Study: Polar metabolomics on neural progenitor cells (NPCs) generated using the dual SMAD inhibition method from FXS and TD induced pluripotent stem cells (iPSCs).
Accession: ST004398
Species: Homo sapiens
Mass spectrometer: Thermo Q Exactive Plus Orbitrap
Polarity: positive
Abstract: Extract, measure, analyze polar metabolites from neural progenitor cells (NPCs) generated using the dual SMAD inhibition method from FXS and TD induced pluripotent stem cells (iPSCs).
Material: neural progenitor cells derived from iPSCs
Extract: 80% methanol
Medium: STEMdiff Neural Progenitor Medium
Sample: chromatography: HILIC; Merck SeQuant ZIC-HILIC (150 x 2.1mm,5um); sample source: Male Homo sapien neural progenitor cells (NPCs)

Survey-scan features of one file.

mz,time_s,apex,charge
209.154,459,5.0e4,-
191.103,461,5.1e5,-
349.117,461,5.1e5,1
307.026,461,4.9e5,-
203.053,461,3.9e5,-
148.043,461,3.6e5,-
275.135,461,3.5e5,-
177.069,461,3.2e5,-
355.171,461,2.5e5,-
229.118,461,2.0e5,-
423.140,461,1.8e5,-
290.134,461,1.7e5,-
220.118,461,1.7e5,-
592.300,461,1.6e5,2
182.033,461,1.5e5,-
306.030,461,1.5e5,-
199.108,461,1.2e5,-
352.117,461,1.1e5,-
126.092,461,8.0e4,-
155.118,461,6.4e4,-
99.067,461,6.3e4,-
400.244,461,6.2e4,-
286.238,461,5.5e4,-
169.086,461,5.0e4,-
263.074,462,5.9e5,-
260.172,462,5.4e5,-
73.077,462,3.9e5,-
284.197,462,2.6e5,-
402.094,462,2.5e5,-
286.140,462,1.7e5,-
201.160,462,1.1e5,-
153.102,462,7.5e4,-
383.240,462,7.0e4,-
76.076,462,6.1e4,-
250.051,464,5.6e5,-
354.077,464,2.1e5,-
406.132,464,1.8e5,-
328.114,464,1.7e5,-
188.176,464,1.2e5,-
232.165,464,9.5e4,-
184.030,464,6.3e4,-
189.087,464,5.5e4,-
401.214,465,3.0e5,-
261.088,465,2.8e5,-
148.097,465,2.4e5,-
212.064,465,2.0e5,-
277.062,465,1.2e5,-
141.051,465,1.2e5,-
416.373,465,8.2e4,-
105.074,465,5.7e4,-
98.060,466,4.3e5,-
391.101,466,3.1e5,-
161.092,466,1.9e5,-
339.264,466,1.9e5,-
97.992,466,1.4e5,-
441.157,466,1.4e5,-
244.098,466,9.4e4,-
390.105,466,9.1e4,-
289.187,466,9.0e4,-
389.214,466,8.2e4,-
233.036,468,6.7e5,-
385.003,468,3.9e5,-
198.043,468,3.5e5,-
330.073,468,2.1e5,-
193.095,468,2.1e5,-
375.198,468,2.1e5,-
429.159,468,1.2e5,-
381.138,469,4.7e5,-
314.138,469,4.2e5,-
214.067,469,3.4e5,-
402.133,469,2.4e5,-
143.082,469,2.3e5,-
407.269,469,2.3e5,-
98.097,469,1.8e5,-
230.045,469,1.6e5,-
381.153,469,1.4e5,-
233.063,471,5.6e5,-
146.165,471,4.4e5,-
252.137,471,3.3e5,-
75.100,471,3.2e5,-
326.149,471,2.5e5,-
378.177,471,2.3e5,-
351.069,471,1.8e5,-
73.085,471,1.4e5,-
131.343,472,6.0e5,-
365.105,472,2.3e5,-
75.056,472,1.8e5,-
154.059,474,4.4e5,-
72.056,474,4.4e5,-
136.048,474,3.0e5,-
125.000,475,2.3e5,-
157.133,475,2.1e5,-
338.050,475,1.9e5,-
210.055,475,1.5e5,-
283.110,476,4.7e5,-
361.087,476,4.0e5,-
115.050,476,3.6e5,-
515.213,476,3.2e5,-
462.043,476,2.0e5,-
114.055,478,6.3e5,-
